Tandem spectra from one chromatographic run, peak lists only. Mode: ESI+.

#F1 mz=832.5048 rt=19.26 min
peak 105.0707 509
peak 106.0753 121
peak 269.1596 92
peak 303.1458 97
peak 337.2283 135
peak 357.1227 130
peak 391.1694 96
peak 416.3338 179
peak 419.2162 150
peak 420.2608 109
peak 421.2563 176
peak 425.2915 125
peak 427.2721 140
peak 428.2204 101
peak 429.2576 154
peak 430.3450 106
peak 437.2975 97
peak 438.3035 185
peak 439.3077 188
peak 444.2455 104
peak 445.2486 431
peak 446.2933 173
peak 447.2720 101
peak 448.2375 161
peak 643.2640 97
peak 816.4527 250
peak 818.5327 113
peak 832.4964 1000

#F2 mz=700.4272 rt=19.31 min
peak 99.0384 83
peak 105.0696 290
peak 106.0689 69
peak 121.0595 98
peak 125.0897 78
peak 263.1618 93
peak 269.1606 129
peak 275.1291 63
peak 313.1825 65
peak 351.1291 591
peak 351.2486 62
peak 352.1342 110
peak 359.2214 135
peak 360.2110 104
peak 377.2241 71
peak 481.3145 69
peak 579.3483 88
peak 613.4460 103
peak 629.4357 102
peak 630.4597 81
peak 631.4679 175
peak 647.4357 106
peak 649.4684 88
peak 667.4622 132
peak 683.4032 303
peak 684.3974 177
peak 698.4988 277
peak 700.4340 1000

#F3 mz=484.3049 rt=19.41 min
peak 96.0405 650
peak 466.2992 36
peak 484.3043 1000

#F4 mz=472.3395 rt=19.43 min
peak 91.0488 61
peak 105.0651 324
peak 107.0842 54
peak 109.1052 81
peak 112.0710 87
peak 123.0793 59
peak 127.1020 49
peak 254.1957 96
peak 271.2041 974
peak 272.2125 199
peak 273.2037 59
peak 283.2378 53
peak 305.1764 80
peak 336.1922 76
peak 337.2428 54
peak 369.2307 54
peak 372.2582 54
peak 377.2858 81
peak 396.1181 75
peak 413.3038 295
peak 436.3092 63
peak 437.2793 59
peak 453.2840 50
peak 454.3242 515
peak 455.3361 79
peak 470.2554 86
peak 470.3737 72
peak 472.3407 1000

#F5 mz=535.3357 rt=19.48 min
peak 103.0511 167
peak 105.0707 1000
peak 106.0726 71
peak 107.0864 116
peak 109.0823 75
peak 117.0667 70
peak 121.0629 183
peak 249.1923 62
peak 257.1186 61
peak 302.0772 65
peak 310.1342 68
peak 329.2144 65
peak 365.3064 61
peak 370.1968 67
peak 371.2433 145
peak 372.1120 64
peak 383.3266 89
peak 397.2357 77
peak 401.3416 140
peak 402.3572 74
peak 405.2524 71
peak 408.2832 66
peak 413.3037 62
peak 462.2947 98
peak 473.2760 78
peak 481.2937 169
peak 533.2049 68
peak 533.3806 85

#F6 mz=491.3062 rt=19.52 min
peak 105.0683 1000
peak 106.0725 130
peak 109.1025 52
peak 121.0643 186
peak 136.0789 53
peak 247.1299 59
peak 269.1526 109
peak 271.1930 59
peak 276.0522 53
peak 279.1448 63
peak 286.0797 59
peak 305.0576 56
peak 308.2686 53
peak 311.1570 65
peak 312.1533 58
peak 353.2477 79
peak 355.2563 76
peak 358.3289 67
peak 363.2532 85
peak 453.2477 66
peak 455.4569 58
peak 456.2960 79
peak 458.2066 75
peak 473.3164 96
peak 474.3226 82
peak 475.1524 101
peak 489.3405 74
peak 491.3065 178

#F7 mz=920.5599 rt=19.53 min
peak 121.0596 603
peak 284.1172 506
peak 315.9654 506
peak 347.8348 626
peak 364.1645 506
peak 437.2002 976
peak 447.3361 663
peak 450.2974 639
peak 452.3205 578
peak 459.2773 759
peak 463.3024 554
peak 466.2115 614
peak 471.9153 530
peak 481.2995 506
peak 499.3153 566
peak 503.3137 554
peak 509.2837 1000
peak 511.2781 747
peak 517.3223 566
peak 531.3322 566
peak 535.2673 603
peak 550.2679 783
peak 588.8248 554
peak 605.4774 578
peak 676.4374 506
peak 790.4037 518
peak 879.2150 566
peak 906.5495 699

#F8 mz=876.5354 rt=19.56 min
peak 105.0679 1000
peak 147.0779 245
peak 255.2387 223
peak 286.1459 234
peak 296.0883 420
peak 309.1957 282
peak 328.0745 223
peak 338.0930 229
peak 391.2693 245
peak 402.2294 319
peak 404.3135 250
peak 430.2520 292
peak 437.2196 505
peak 439.2964 266
peak 452.3255 239
peak 459.2604 298
peak 460.2918 351
peak 469.1960 239
peak 475.3742 266
peak 487.2835 356
peak 489.2471 239
peak 491.1902 447
peak 499.2916 234
peak 503.2956 282
peak 550.3218 245
peak 624.9607 234
peak 842.4892 282
peak 861.4977 362

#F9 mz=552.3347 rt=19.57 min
peak 91.0539 78
peak 119.0811 72
peak 132.0461 78
peak 146.0612 499
peak 269.1997 83
peak 271.0948 97
peak 279.1128 81
peak 309.2052 86
peak 315.0886 82
peak 321.2042 91
peak 327.1272 90
peak 331.2042 90
peak 357.2618 124
peak 371.2535 258
peak 372.2585 174
peak 380.2096 74
peak 385.2410 1000
peak 386.2368 259
peak 411.2290 88
peak 415.2781 86
peak 479.3074 91
peak 498.3135 81
peak 501.3074 103
peak 516.3141 119
peak 517.3091 87
peak 534.3251 126
peak 549.3411 291
peak 550.3522 224

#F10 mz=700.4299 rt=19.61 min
peak 91.0497 20
peak 103.0505 44
peak 105.0678 400
peak 121.0657 147
peak 131.0890 25
peak 133.0840 23
peak 269.1533 117
peak 270.1518 30
peak 295.1708 28
peak 313.1792 81
peak 401.2328 36
peak 445.2566 27
peak 489.2975 27
peak 533.3182 20
peak 579.3452 56
peak 580.3392 32
peak 611.4452 21
peak 613.4416 24
peak 631.4457 50
peak 649.4662 27
peak 665.4539 21
peak 666.4398 21
peak 667.4707 37
peak 683.3958 507
peak 684.4064 230
peak 685.4146 70
peak 698.4313 21
peak 700.4276 1000

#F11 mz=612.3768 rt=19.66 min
peak 103.0518 117
peak 105.0683 637
peak 117.0864 65
peak 119.0453 42
peak 121.0643 206
peak 122.0637 60
peak 131.0844 47
peak 269.1532 288
peak 309.1938 39
peak 313.1822 190
peak 315.1880 37
peak 323.2055 37
peak 359.2116 39
peak 371.2559 51
peak 403.2236 43
peak 448.2612 52
peak 489.2711 49
peak 491.2880 255
peak 492.2833 139
peak 507.2953 40
peak 551.3155 70
peak 561.3688 37
peak 595.3436 1000
peak 596.3464 442
peak 597.3606 81
peak 609.4177 39
peak 610.4296 39
peak 612.3727 716

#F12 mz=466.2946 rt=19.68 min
peak 107.0962 41
peak 113.0594 59
peak 122.0578 36
peak 126.0218 50
peak 237.1517 36
peak 273.2249 42
peak 285.1747 48
peak 292.0990 90
peak 298.0663 36
peak 302.1309 40
peak 332.1253 37
peak 336.1704 54
peak 360.2148 60
peak 370.1938 48
peak 395.2991 156
peak 396.2894 95
peak 403.2856 49
peak 411.3029 43
peak 413.3084 92
peak 414.3129 50
peak 415.3198 78
peak 429.2944 61
peak 447.1491 44
peak 448.7905 42
peak 449.2397 53
peak 450.0763 43
peak 464.2755 1000
peak 466.2956 455

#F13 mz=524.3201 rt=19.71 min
peak 91.0503 119
peak 103.0551 175
peak 105.0663 842
peak 107.0938 58
peak 119.0829 138
peak 121.0638 408
peak 133.0837 112
peak 134.0588 72
peak 265.1595 79
peak 269.1523 337
peak 270.1495 76
peak 297.1815 72
peak 301.1057 59
peak 313.1766 145
peak 314.1860 115
peak 315.1847 109
peak 341.1927 98
peak 359.2058 83
peak 371.2500 143
peak 382.1257 58
peak 390.2278 77
peak 403.2261 1000
peak 403.3631 77
peak 404.2417 157
peak 491.3087 117
peak 507.2914 554
peak 508.2892 189
peak 522.3514 64

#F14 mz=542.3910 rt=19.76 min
peak 101.0559 1000
peak 102.0670 40
peak 105.0682 69
peak 117.0881 59
peak 258.1042 48
peak 270.0302 50
peak 283.1246 62
peak 292.0536 59
peak 294.1334 39
peak 307.2107 43
peak 327.2928 42
peak 366.1601 64
peak 375.2527 54
peak 396.2859 43
peak 411.2716 43
peak 421.1842 48
peak 459.3501 73
peak 460.3332 53
peak 464.2750 51
peak 469.3187 73
peak 478.1292 54
peak 505.2743 58
peak 507.4382 48
peak 514.4179 45
peak 524.3453 46
peak 525.3718 74
peak 526.2816 51
peak 540.2944 51

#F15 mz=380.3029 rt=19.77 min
peak 94.0778 335
peak 95.0749 223
peak 96.0437 257
peak 103.0425 335
peak 104.0531 302
peak 105.0678 894
peak 121.0953 374
peak 129.0621 313
peak 130.0457 240
peak 164.0725 240
peak 249.2067 229
peak 256.0876 274
peak 261.1886 257
peak 274.1162 268
peak 277.1013 285
peak 285.1364 235
peak 287.1822 391
peak 294.1576 285
peak 310.2127 279
peak 318.2122 251
peak 330.0377 279
peak 337.0399 240
peak 338.1144 240
peak 344.2478 251
peak 349.1250 626
peak 365.2802 235
peak 366.1129 1000
peak 378.1887 475

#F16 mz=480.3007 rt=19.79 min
peak 93.0752 260
peak 95.0878 251
peak 98.0898 543
peak 99.0958 263
peak 105.0687 1000
peak 107.0751 176
peak 110.0612 188
peak 117.0636 191
peak 121.0623 322
peak 269.1450 292
peak 271.1606 289
peak 275.1209 170
peak 293.1306 272
peak 302.1236 191
peak 359.2050 701
peak 361.2097 307
peak 380.3548 209
peak 381.3422 200
peak 409.3015 191
peak 427.3088 173
peak 429.2904 203
peak 444.3018 239
peak 460.2859 176
peak 463.2767 848
peak 464.2696 278
peak 466.3257 176
peak 477.3007 254
peak 478.2644 481

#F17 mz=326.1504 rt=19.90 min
peak 140.0502 33
peak 167.0620 56
peak 280.1465 1000
peak 281.1465 212
peak 326.1483 411

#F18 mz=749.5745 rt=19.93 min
peak 95.0853 40
peak 109.0948 47
peak 123.0767 40
peak 132.0982 60
peak 280.1390 128
peak 281.1469 51
peak 326.1460 551
peak 327.1477 83
peak 339.2307 64
peak 340.2822 1000
peak 341.2856 203
peak 354.1295 39
peak 355.2729 70
peak 356.2148 61
peak 357.1397 39
peak 357.2820 819
peak 358.2857 781
peak 359.2791 159
peak 360.2477 57
peak 369.1896 51
peak 373.2838 52
peak 392.2592 48
peak 403.1667 59
peak 409.1438 42
peak 410.3013 40
peak 422.2844 277
peak 436.2950 96
peak 747.3945 45

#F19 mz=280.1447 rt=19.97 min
peak 91.0486 660
peak 97.0659 381
peak 111.8617 175
peak 115.0522 330
peak 117.0638 392
peak 119.0842 258
peak 121.0715 196
peak 123.0748 113
peak 130.0700 536
peak 135.1110 587
peak 140.0496 1000
peak 168.0789 433
peak 245.1811 371
peak 263.1282 351
peak 263.2079 433
peak 263.9288 217
peak 264.9341 206

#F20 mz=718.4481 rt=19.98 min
peak 280.1439 406
peak 281.1460 84
peak 326.1496 1000
peak 327.1523 241

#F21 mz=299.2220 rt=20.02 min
peak 91.0529 343
peak 92.0484 233
peak 96.0849 171
peak 97.0571 219
peak 99.0342 195
peak 103.0476 324
peak 105.0612 476
peak 107.0710 372
peak 108.1054 157
peak 109.0954 1000
peak 117.0685 157
peak 119.0903 286
peak 123.1195 209
peak 133.1031 414
peak 137.1130 243
peak 137.9629 171
peak 161.1293 181
peak 163.1111 143
peak 247.0298 190
peak 252.1489 152
peak 257.1385 205
peak 263.2065 681
peak 263.8479 124
peak 264.1348 195
peak 268.1828 119
peak 281.2161 424
peak 282.2879 181
peak 297.0892 167

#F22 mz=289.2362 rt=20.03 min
peak 93.0642 194
peak 95.0832 1000
peak 97.0558 241
peak 103.0515 341
peak 105.0643 194
peak 106.0738 194
peak 109.1154 318
peak 111.1279 276
peak 112.0798 200
peak 117.0659 447
peak 119.0785 118
peak 133.0981 259
peak 134.0659 76
peak 136.1101 182
peak 156.0858 171
peak 187.1170 271
peak 205.7773 47
peak 213.8411 241
peak 255.1754 147
peak 256.0854 265
peak 278.7649 124
peak 280.0868 188
peak 287.0716 159
peak 287.1922 323
peak 287.7309 65

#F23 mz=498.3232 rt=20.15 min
peak 110.0594 551
peak 111.0579 35
peak 464.2863 18
peak 482.2909 65
peak 483.2897 40
peak 496.2808 19
peak 498.3193 1000

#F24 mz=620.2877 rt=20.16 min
peak 91.0505 116
peak 166.0425 114
peak 287.1196 154
peak 291.1832 129
peak 294.2140 156
peak 327.1406 1000
peak 328.1522 250
peak 335.1382 140
peak 337.2388 169
peak 345.1566 417
peak 346.1407 263
peak 349.1365 156
peak 365.1573 250
peak 373.2710 156
peak 375.1394 173
peak 380.3216 173
peak 414.1630 250
peak 425.2317 121
peak 431.1883 248
peak 526.1151 123
peak 587.3150 136
peak 589.4026 116
peak 603.2640 189
peak 605.4052 173
peak 617.3726 259
peak 618.1091 178
peak 618.3520 285
peak 620.2910 243

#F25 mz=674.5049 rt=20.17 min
peak 117.0905 79
peak 130.0366 73
peak 291.2161 226
peak 313.1038 59
peak 319.0653 60
peak 326.2270 65
peak 337.2344 70
peak 346.2184 63
peak 349.2495 330
peak 350.2728 73
peak 357.2326 59
peak 359.2094 137
peak 363.1425 94
peak 384.3048 59
peak 406.2841 58
peak 407.2945 132
peak 459.3553 102
peak 481.1832 71
peak 537.4782 78
peak 640.4181 60
peak 654.4460 75
peak 657.4708 604
peak 658.4616 156
peak 659.4586 64
peak 660.3498 70
peak 672.1234 62
peak 672.4370 134
peak 674.5025 1000

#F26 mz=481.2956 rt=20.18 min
peak 95.0786 337
peak 98.0935 162
peak 107.0825 413
peak 120.0437 156
peak 159.1105 203
peak 290.0309 150
peak 293.1002 247
peak 299.0880 156
peak 324.1761 162
peak 353.2548 431
peak 354.2490 244
peak 357.2546 213
peak 359.1911 150
peak 365.3063 178
peak 369.2451 291
peak 380.3264 703
peak 381.3226 400
peak 382.3592 156
peak 383.3254 250
peak 399.3236 166
peak 411.2910 247
peak 429.2980 456
peak 430.3121 216
peak 447.0519 166
peak 463.2863 1000
peak 464.2842 416
peak 477.3649 159
peak 479.2742 294

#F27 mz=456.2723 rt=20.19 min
peak 95.0777 226
peak 105.0785 394
peak 133.0216 226
peak 133.0921 265
peak 159.1250 197
peak 279.1972 179
peak 293.2105 1000
peak 294.2173 315
peak 299.2449 369
peak 358.2810 581
peak 383.3026 265
peak 392.2963 208
peak 397.2522 222
peak 401.3337 269
peak 402.3064 280
peak 403.3037 341
peak 405.2720 312
peak 409.3026 387
peak 410.2861 237
peak 411.3233 244
peak 415.2821 183
peak 423.2570 222
peak 436.2697 265
peak 437.2898 272
peak 439.3047 365
peak 440.3418 308
peak 454.2334 323
peak 454.3257 505

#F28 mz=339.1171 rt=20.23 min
peak 98.0561 60
peak 105.0612 51
peak 107.0618 711
peak 108.0596 112
peak 110.0675 56
peak 111.0402 53
peak 114.1159 69
peak 121.1153 74
peak 126.0380 117
peak 132.0960 150
peak 147.1152 47
peak 181.1611 56
peak 257.2353 47
peak 258.1664 57
peak 264.1183 60
peak 267.0879 60
peak 292.2612 62
peak 296.2917 247
peak 301.2386 47
peak 302.2302 65
peak 303.2175 51
peak 305.2227 66
peak 310.3197 48
peak 320.2241 53
peak 321.2591 134
peak 336.4081 55
peak 337.2324 623
peak 339.1157 1000

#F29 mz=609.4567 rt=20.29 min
peak 120.0439 268
peak 121.0949 323
peak 123.0796 333
peak 130.0410 382
peak 151.1143 284
peak 263.1188 279
peak 279.0725 279
peak 284.2727 388
peak 333.2168 262
peak 343.0566 251
peak 344.3223 394
peak 350.1441 312
peak 365.1435 399
peak 374.7886 268
peak 378.9750 279
peak 380.2243 251
peak 407.0899 284
peak 415.2813 891
peak 416.2556 317
peak 457.3894 290
peak 466.2783 251
peak 478.1919 257
peak 483.2808 251
peak 522.3079 344
peak 541.3575 295
peak 602.2696 273
peak 607.2563 388
peak 607.4127 1000

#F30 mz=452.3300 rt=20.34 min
peak 95.0812 65
peak 105.0712 64
peak 109.1084 58
peak 117.0649 35
peak 119.0802 62
peak 133.0992 52
peak 261.0089 42
peak 262.0181 38
peak 275.1996 39
peak 311.2758 31
peak 321.2497 76
peak 339.2501 128
peak 340.2663 40
peak 357.2762 1000
peak 358.2800 254
peak 359.3000 39
peak 366.1298 32
peak 367.2361 63
peak 380.3041 33
peak 417.2502 30
peak 435.3202 57
peak 450.3164 94
peak 452.3303 338

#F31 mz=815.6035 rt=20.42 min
peak 105.0631 38
peak 260.1685 37
peak 336.2331 56
peak 337.2525 137
peak 338.2499 99
peak 357.2667 205
peak 369.2760 688
peak 370.2838 453
peak 371.2685 178
peak 379.2225 39
peak 385.2396 39
peak 387.2928 1000
peak 388.2905 582
peak 389.2895 157
peak 394.2903 116
peak 405.2970 139
peak 406.3034 75
peak 407.2973 101
peak 409.2776 53
peak 422.2818 97
peak 423.2918 80
peak 424.3343 258
peak 425.2269 288
peak 426.2373 86
peak 427.2505 101
peak 448.1402 41
peak 653.8010 41
peak 815.6001 55

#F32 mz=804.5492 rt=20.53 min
peak 413.2649 1000
peak 414.2686 874
peak 415.2734 377

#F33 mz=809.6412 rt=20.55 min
peak 119.0796 32
peak 271.2069 48
peak 335.2352 40
peak 337.2451 48
peak 355.2633 69
peak 365.3205 220
peak 366.3181 152
peak 367.2943 45
peak 373.2675 69
peak 383.3281 1000
peak 384.3329 709
peak 385.2779 219
peak 386.2791 74
peak 401.3420 286
peak 402.3422 131
peak 403.2628 66
peak 420.3442 32
peak 421.3110 31
peak 422.2854 37

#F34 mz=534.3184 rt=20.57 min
peak 97.9995 31
peak 99.0195 25
peak 105.0658 54
peak 126.0359 396
peak 128.0310 26
peak 144.0546 41
peak 199.1427 16
peak 271.1620 15
peak 273.2270 18
peak 274.0771 15
peak 332.1656 17
peak 355.1031 15
peak 355.2595 17
peak 365.2450 21
peak 464.2986 19
peak 480.2979 214
peak 481.3010 66
peak 482.2883 33
peak 498.3036 362
peak 499.3029 124
peak 500.2911 42
peak 514.3057 17
peak 515.3223 15
peak 516.3124 308
peak 517.3148 105
peak 519.3718 16
peak 532.3201 48
peak 534.3208 1000

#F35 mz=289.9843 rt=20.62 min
peak 105.0680 491
peak 107.0861 491
peak 120.0878 339
peak 130.0380 304
peak 148.0244 438
peak 179.0000 464
peak 213.2327 339
peak 227.1910 366
peak 249.0811 536
peak 258.7374 214
peak 258.9172 348
peak 260.9309 670
peak 261.9433 268
peak 269.7100 107
peak 271.1643 1000
peak 272.2084 357
peak 273.9528 312
peak 274.9679 357
peak 275.9534 321
peak 276.9386 125
peak 278.2779 125
peak 280.8921 170
peak 288.1706 232
peak 288.2708 277

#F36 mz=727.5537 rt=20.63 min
peak 283.2391 1000
peak 284.2484 181
peak 301.2516 758
peak 302.2696 85
peak 303.2302 55
peak 305.1771 60
peak 314.1198 64
peak 319.2558 84
peak 323.1737 58
peak 335.2138 115
peak 336.2249 63
peak 337.2361 232
peak 338.1190 55
peak 338.2229 59
peak 339.2572 61
peak 355.2684 63
peak 373.2589 136
peak 374.2711 55
peak 408.3097 65
peak 413.2677 60
peak 414.2518 59
peak 537.4828 163
peak 690.4686 51
peak 709.5326 50
peak 710.5307 70
peak 711.3671 49
peak 724.4398 57
peak 725.4555 94

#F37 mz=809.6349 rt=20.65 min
peak 109.0942 51
peak 145.0984 37
peak 273.2214 40
peak 317.2234 34
peak 335.2332 50
peak 337.2544 44
peak 338.2516 46
peak 353.2510 69
peak 355.2623 151
peak 356.2577 40
peak 365.3080 53
peak 367.2770 93
peak 373.2651 131
peak 374.2675 48
peak 383.3292 724
peak 384.3317 378
peak 385.2742 1000
peak 386.2772 249
peak 401.3391 816
peak 402.3428 489
peak 403.2908 136
peak 404.2957 53
peak 405.2567 43
peak 408.3164 65
peak 409.3236 34
peak 420.2637 58
peak 421.2918 84
peak 422.2886 80

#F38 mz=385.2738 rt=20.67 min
peak 95.0833 141
peak 105.0683 241
peak 115.0657 78
peak 123.0836 71
peak 130.0692 66
peak 133.1036 128
peak 263.0844 75
peak 267.1793 76
peak 275.1925 75
peak 289.2014 103
peak 299.2016 69
peak 307.2133 71
peak 315.2609 82
peak 327.1231 75
peak 331.2546 112
peak 335.2213 129
peak 345.1971 79
peak 349.2030 78
peak 351.2566 79
peak 352.2902 356
peak 353.2709 96
peak 366.2188 76
peak 366.3170 134
peak 367.2739 356
peak 368.2249 232
peak 369.2302 99
peak 383.3216 451
peak 385.2683 1000

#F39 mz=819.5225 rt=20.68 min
peak 323.1870 37
peak 323.2754 35
peak 385.2387 31
peak 396.3094 60
peak 397.2989 32
peak 413.2675 173
peak 414.2959 80
peak 416.3131 349
peak 429.2367 1000
peak 430.2430 624
peak 431.2508 228
peak 432.2375 135
peak 434.3180 130
peak 447.2445 64
peak 448.2392 71
peak 470.2645 55
peak 471.2576 84

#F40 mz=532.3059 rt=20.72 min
peak 93.0634 5
peak 98.0084 9
peak 99.0229 32
peak 105.0660 15
peak 107.0834 16
peak 119.0837 12
peak 126.0365 133
peak 127.0376 8
peak 128.0307 10
peak 413.2532 6
peak 478.2793 22
peak 479.2826 7
peak 481.2776 6
peak 496.2896 96
peak 497.2894 33
peak 498.2950 14
peak 514.2957 86
peak 515.2970 23
peak 516.2980 12
peak 530.2629 6
peak 532.3079 1000

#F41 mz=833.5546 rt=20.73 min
peak 130.0364 59
peak 303.2054 62
peak 353.2078 65
peak 357.2596 57
peak 373.2514 95
peak 374.2619 68
peak 389.2233 82
peak 401.3313 70
peak 402.3616 57
peak 409.2308 89
peak 410.3250 59
peak 413.2702 528
peak 414.2445 70
peak 416.3107 74
peak 424.1471 67
peak 425.2359 150
peak 426.2454 114
peak 427.2466 83
peak 430.3556 71
peak 443.2847 1000
peak 443.4353 76
peak 444.2791 665
peak 445.2678 501
peak 446.0939 62
peak 447.2188 157
peak 468.2226 64
peak 819.4122 71
peak 833.5544 71

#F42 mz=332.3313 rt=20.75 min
peak 91.0500 110
peak 92.0532 8
peak 332.3299 1000

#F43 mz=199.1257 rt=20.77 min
peak 91.0491 226
peak 96.0764 101
peak 99.0347 114
peak 102.0471 1000
peak 103.0510 301
peak 104.0546 231
peak 115.0560 426
peak 116.0599 208
peak 118.0602 226
peak 124.1075 68
peak 128.0568 107
peak 142.0550 109
peak 184.1171 86

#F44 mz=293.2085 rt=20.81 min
peak 91.9694 37
peak 93.0652 97
peak 97.0645 111
peak 104.0590 57
peak 105.0715 80
peak 108.0615 43
peak 109.0868 46
peak 111.0427 33
peak 112.0419 44
peak 115.9574 48
peak 122.0384 60
peak 123.1171 79
peak 129.0665 37
peak 133.0597 71
peak 145.0887 32
peak 166.0785 59
peak 209.1196 79
peak 227.1823 31
peak 259.2165 37
peak 263.1834 59
peak 275.2008 303
peak 276.2007 211
peak 277.0427 33
peak 277.2161 467
peak 278.2165 96
peak 284.0974 79
peak 291.1847 76
peak 293.2080 1000

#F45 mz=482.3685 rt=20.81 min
peak 110.0592 335
peak 115.0793 260
peak 117.0901 604
peak 121.0723 265
peak 142.0737 223
peak 157.1172 498
peak 262.0862 233
peak 277.2113 279
peak 295.2400 246
peak 309.2213 302
peak 347.2574 284
peak 358.1273 265
peak 376.2594 274
peak 387.2820 246
peak 397.1765 274
peak 400.3015 242
peak 409.2789 265
peak 427.2502 265
peak 441.0290 237
peak 459.9569 246
peak 463.2995 400
peak 464.2440 1000
peak 465.2379 433
peak 465.3918 335
peak 466.2461 237
peak 466.3802 400
peak 480.3152 349
peak 482.3698 525

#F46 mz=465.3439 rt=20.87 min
peak 105.0330 244
peak 105.0815 264
peak 108.0825 279
peak 125.0595 224
peak 143.0759 229
peak 185.0746 269
peak 268.0955 259
peak 283.1045 239
peak 283.2051 388
peak 285.1033 229
peak 291.1981 259
peak 301.2070 234
peak 318.2189 239
peak 340.1354 239
peak 345.1394 433
peak 354.2380 259
peak 357.0651 254
peak 368.2350 239
peak 384.1302 254
peak 397.3105 1000
peak 399.3222 264
peak 409.3023 318
peak 411.2543 229
peak 415.3062 716
peak 431.1968 293
peak 451.2179 293
peak 463.3355 691
peak 463.7981 269

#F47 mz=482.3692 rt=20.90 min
peak 95.0726 181
peak 97.0582 200
peak 99.0743 485
peak 100.9990 188
peak 109.0055 181
peak 110.0568 788
peak 112.0276 285
peak 115.0731 731
peak 116.0789 181
peak 118.0576 181
peak 145.1175 188
peak 147.0839 200
peak 157.1247 739
peak 273.3109 204
peak 291.2188 311
peak 315.1268 235
peak 326.9856 238
peak 340.2615 277
peak 363.2401 192
peak 413.3606 223
peak 427.3379 192
peak 429.3145 277
peak 431.3267 250
peak 447.2954 227
peak 464.2347 538
peak 465.3329 1000
peak 466.3415 431
peak 480.3031 469

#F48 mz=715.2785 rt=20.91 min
peak 107.0776 77
peak 257.0775 70
peak 279.1999 71
peak 293.1986 54
peak 307.1374 81
peak 319.0988 55
peak 335.1129 69
peak 336.1057 89
peak 337.2267 53
peak 350.1243 341
peak 351.1404 234
peak 365.1467 1000
peak 366.1471 217
peak 367.1345 93
peak 371.3070 109
peak 381.1397 81
peak 383.2619 58
peak 405.2188 62
peak 443.2709 59
peak 475.1498 75
peak 507.1729 65
peak 625.3532 60
peak 645.4582 60
peak 680.4052 106
peak 682.4464 56
peak 697.4125 55
peak 713.4130 107
peak 715.2681 801

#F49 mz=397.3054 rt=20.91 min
peak 91.0449 1000
peak 98.0877 409
peak 100.1054 379
peak 105.0675 788
peak 111.0742 402
peak 117.0624 629
peak 133.0919 371
peak 261.0080 841
peak 261.1423 417
peak 267.1289 439
peak 283.1307 477
peak 283.2741 583
peak 291.2045 500
peak 294.2302 371
peak 312.1102 356
peak 334.2639 402
peak 339.1526 515
peak 343.2876 447
peak 357.2755 417
peak 361.2709 424
peak 362.2732 477
peak 365.1462 591
peak 366.1531 599
peak 380.2798 614
peak 381.1927 591
peak 382.2388 417
peak 395.2074 795
peak 395.3073 599

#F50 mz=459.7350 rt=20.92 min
peak 91.0491 325
peak 107.0561 577
peak 269.1831 331
peak 284.1129 896
peak 285.1278 337
peak 286.1137 356
peak 287.2138 344
peak 307.2261 399
peak 321.1293 307
peak 327.1696 362
peak 335.1481 331
peak 344.1216 374
peak 344.7144 325
peak 352.1519 436
peak 399.9709 313
peak 407.3051 319
peak 425.3046 454
peak 432.7097 436
peak 434.2106 399
peak 441.2980 325
peak 441.7219 1000
peak 442.3277 497
peak 444.3412 368
peak 446.7408 344
peak 450.1695 337
peak 451.1947 325
peak 457.3221 509
peak 459.7317 840

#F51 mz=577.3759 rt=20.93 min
peak 101.0510 391
peak 107.0781 430
peak 225.0440 358
peak 265.1952 344
peak 268.1002 371
peak 305.1945 464
peak 307.1862 550
peak 309.2003 358
peak 310.1882 437
peak 322.0769 351
peak 335.1384 384
peak 364.0289 397
peak 371.2518 583
peak 377.1441 464
peak 397.3107 782
peak 398.3131 358
peak 415.2663 510
peak 421.1334 331
peak 426.1696 384
peak 432.1162 364
peak 433.2639 1000
peak 434.2532 669
peak 457.1686 331
peak 543.3011 391
peak 558.3597 450
peak 559.3165 437
peak 561.3294 603
peak 575.3240 749

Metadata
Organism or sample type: Bacteria (unidentified marine isolate)
Acquired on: micrOTOF-Q II
Preparation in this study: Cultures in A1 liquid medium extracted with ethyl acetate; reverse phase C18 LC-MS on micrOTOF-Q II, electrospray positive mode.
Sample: method: C18 reverse phase, ESI positive, micrOTOF-Q II; insecticidal activity class: C; material: bacterial culture extract; extract: ethyl acetate; medium: A1 liquid medium
Project: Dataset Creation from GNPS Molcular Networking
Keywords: Marine, Bacteria
